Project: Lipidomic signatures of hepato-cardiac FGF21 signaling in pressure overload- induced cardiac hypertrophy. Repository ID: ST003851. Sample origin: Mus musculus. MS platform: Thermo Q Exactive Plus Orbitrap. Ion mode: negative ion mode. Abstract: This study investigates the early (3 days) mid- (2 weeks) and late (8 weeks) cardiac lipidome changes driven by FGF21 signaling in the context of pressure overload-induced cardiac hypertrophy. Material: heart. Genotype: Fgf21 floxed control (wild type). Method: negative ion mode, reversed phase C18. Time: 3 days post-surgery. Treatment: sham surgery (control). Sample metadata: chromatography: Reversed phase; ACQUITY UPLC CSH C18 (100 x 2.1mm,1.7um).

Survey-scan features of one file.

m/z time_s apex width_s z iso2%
321.0180 479 6.5e4 4 - -
888.5694 479 6.4e4 4 - -
368.9995 479 6.3e4 4 - -
900.5695 479 2.1e5 7 - -
483.0089 479 8.7e4 34 - -
517.0311 479 6.8e4 11 - -
1488.0425 480 7.8e4 6 1 -
169.0858 480 6.5e4 41 - -
443.0162 480 6.3e4 22 - -
871.5710 481 7.2e4 10 - -
651.0482 481 6.6e4 7 - -
222.8838 481 6.6e4 6 - -
925.4530 481 2.1e5 6 1 -
477.0181 481 7.4e4 6 - -
245.0040 481 7.1e4 13 - -
298.9962 481 6.7e4 40 - -
399.0101 482 8.2e4 13 - -
712.4831 482 7.9e4 5 - -
655.0606 482 7.5e4 6 - -
701.0452 482 7.1e4 8 - -
242.1759 482 7.1e4 20 - -
547.0582 482 7.1e4 13 - -
331.0224 482 7.0e4 32 - -
657.0564 482 6.9e4 37 - -
924.4531 482 6.7e4 8 - -
435.0079 482 6.2e4 6 - -
808.5506 483 1.3e5 9 1 -
513.0192 483 9.0e4 22 - -
477.0380 483 7.0e4 47 - -
180.9906 483 6.8e4 40 - -
190.9926 483 6.8e4 10 - -
276.9915 483 7.8e4 7 - -
598.5058 483 7.5e4 7 - -
557.0251 483 7.2e4 9 - -
761.0628 483 6.3e4 9 - -
849.5849 484 1.3e5 13 - -
924.4709 485 1.1e5 16 1 -
249.0189 485 6.6e4 5 - -
248.9991 485 6.3e4 30 - -
511.0402 485 6.3e4 9 - -
325.1848 485 1.7e5 50 - -
293.1762 485 1.1e5 41 - -
509.0439 485 8.0e4 22 - -
495.0288 485 7.4e4 31 - -
489.0186 485 6.2e4 5 - -
841.5202 486 1.0e5 14 - -
519.0267 486 9.1e4 36 - -
889.4534 486 7.8e4 11 - -
571.0411 486 7.2e4 31 - -
621.0384 487 8.0e4 16 - -
918.4209 488 1.0e5 7 1 -
157.8996 488 9.1e4 20 - -
525.0190 488 8.4e4 31 - -
171.0188 488 7.4e4 30 - -
691.0414 488 7.1e4 23 - -
920.4605 488 2.9e5 14 - -
295.0012 488 8.1e4 39 - -
595.0398 488 7.7e4 16 - -
917.4216 488 7.5e4 5 - -
647.0529 488 6.4e4 15 - -
803.5436 489 2.7e5 14 1 -
220.8867 489 1.2e5 13 - -
577.0318 489 8.2e4 29 - -
467.0144 489 7.5e4 21 - -
222.8837 489 7.2e4 4 - -
317.0055 489 6.6e4 20 - -
164.9957 489 7.1e4 38 - -
363.0094 489 7.0e4 19 - -
599.0349 489 6.5e4 23 - -
840.5169 490 2.0e5 12 - -
1070.3880 490 8.3e4 10 1 -
238.9945 490 7.7e4 79 - -
814.5528 490 7.3e4 15 - -
277.0106 490 6.3e4 34 - -
473.2829 491 1.4e5 37 - -
734.5140 491 8.8e4 9 - -
816.5565 491 7.6e4 8 - -
336.9934 491 7.1e4 27 - -
481.0128 491 6.7e4 29 - -
836.5470 492 2.9e5 20 1 18
911.4297 492 1.3e5 11 - -
913.4264 492 7.6e4 11 - -
813.5496 492 2.0e5 21 - -
763.5702 492 6.3e4 17 - -
193.0860 493 6.9e4 34 - -
401.0058 494 9.5e4 22 - -
230.9881 494 8.9e4 12 - -
485.0246 494 7.8e4 80 - -
218.9879 494 1.5e5 41 - -
395.0153 494 8.1e4 26 - -
297.1628 494 8.0e4 37 - -
154.9912 494 7.0e4 40 - -
473.0050 494 6.6e4 29 - -
471.0088 494 6.6e4 38 - -
240.9903 494 6.5e4 35 - -
875.5658 494 6.4e4 9 - -
339.2003 495 8.7e4 59 - -
451.0025 495 7.9e4 8 - -
332.9985 495 7.1e4 35 - -
1208.7729 495 6.6e4 10 - -
629.0252 495 6.3e4 35 - -
848.4556 496 1.1e5 9 - -
611.0342 496 7.9e4 24 - -
256.9063 496 7.8e4 30 - -
417.0173 496 7.7e4 34 - -
301.9559 496 1.1e5 13 - -
255.0261 496 6.9e4 25 - -
358.9957 496 6.7e4 26 - -
865.4527 496 6.7e4 16 - -
202.8563 497 1.0e5 33 - -
752.5247 497 7.1e4 14 1 -
804.5555 498 1.1e5 7 1 -
1207.7700 498 1.0e5 10 - -
897.4596 498 2.2e5 10 1 -
198.8635 498 2.1e5 23 - -
259.9010 498 1.4e5 24 - -
257.0051 498 8.8e4 34 - -
389.0060 498 7.5e4 22 - -
245.0040 498 7.2e4 3 - -
849.4584 498 6.4e4 12 - -
913.4540 499 1.7e5 14 - -
192.9884 499 1.1e5 26 - -
567.0283 499 7.3e4 21 - -
187.1060 500 7.6e4 34 - -
433.0484 500 7.1e4 66 - -
300.9919 500 7.5e4 31 - -
353.0047 500 7.0e4 47 - -
645.0375 500 6.5e4 14 - -
373.0111 501 1.2e5 31 - -
332.8274 501 1.0e5 13 - -
314.8610 501 9.8e4 12 - -
308.9981 501 9.7e4 30 - -
212.9971 501 9.5e4 6 - -
914.4561 502 9.9e4 13 - -
194.9877 502 8.9e4 29 - -
319.0025 502 8.6e4 82 - -
529.0307 502 8.5e4 38 - -
249.0155 502 6.8e4 25 - -
413.0060 502 6.2e4 28 - -
215.8453 503 2.4e5 15 - -
199.8502 503 1.7e5 13 - -
767.5459 503 1.4e5 9 1 -
200.1184 503 1.3e5 24 - -
287.9039 503 1.2e5 13 - -
180.9883 503 1.1e5 23 - -
245.0040 503 8.5e4 25 - -
276.9915 503 8.4e4 26 - -
268.9857 503 7.9e4 51 - -
359.8463 503 7.8e4 12 - -
216.8455 503 6.6e4 12 - -
818.5845 503 2.7e5 8 1 -
152.9956 504 1.1e5 42 - -
303.0075 504 6.5e4 27 - -
229.8612 504 6.3e4 12 - -
762.5659 504 1.0e5 28 - -
212.9972 504 9.0e4 6 - -
864.4498 504 8.3e4 18 - -
284.9970 504 7.6e4 28 - -
341.8579 505 2.1e5 16 - -
343.8534 505 8.0e4 12 - -
499.0209 506 6.9e4 18 - -
320.9981 506 6.5e4 36 - -
913.5822 506 1.0e5 11 1 -
799.5496 507 2.8e5 13 - -
340.8599 507 1.1e5 6 - -
321.0182 507 7.2e4 21 - -
307.0023 507 7.0e4 37 - -
842.5916 508 1.1e5 10 1 -
162.9976 508 1.0e5 22 - -
367.0205 508 8.2e4 19 - -
693.0379 508 7.1e4 34 - -
511.0400 508 7.1e4 24 - -
619.0217 508 7.0e4 24 - -
521.0439 508 6.8e4 8 - -
509.0440 508 6.3e4 12 - -
856.5991 509 1.4e5 14 - -
387.0268 509 1.1e5 40 - -
800.5488 509 1.2e5 18 - -
661.0315 509 7.6e4 6 - -
391.0024 509 7.0e4 34 - -
675.0472 509 6.6e4 18 - -
1026.5234 510 1.9e5 25 - -
160.8914 510 1.3e5 29 - -
197.0022 510 1.0e5 8 - -
223.0193 510 9.2e4 10 - -
587.0149 510 7.1e4 13 - -
347.0139 510 7.0e4 22 - -
401.0425 510 6.7e4 22 - -
495.0094 510 6.4e4 5 - -
159.0649 510 6.4e4 3 - -
333.0186 511 9.9e4 17 - -
236.9987 511 9.0e4 13 - -
715.5670 511 7.8e4 3 - -
369.0360 511 7.8e4 26 - -
399.0102 511 7.4e4 25 - -
697.0499 511 6.3e4 4 - -
865.6184 512 6.2e4 4 - -
946.5805 512 1.7e5 22 - -
895.5821 512 1.4e5 16 - -
776.5513 512 1.4e5 14 - -
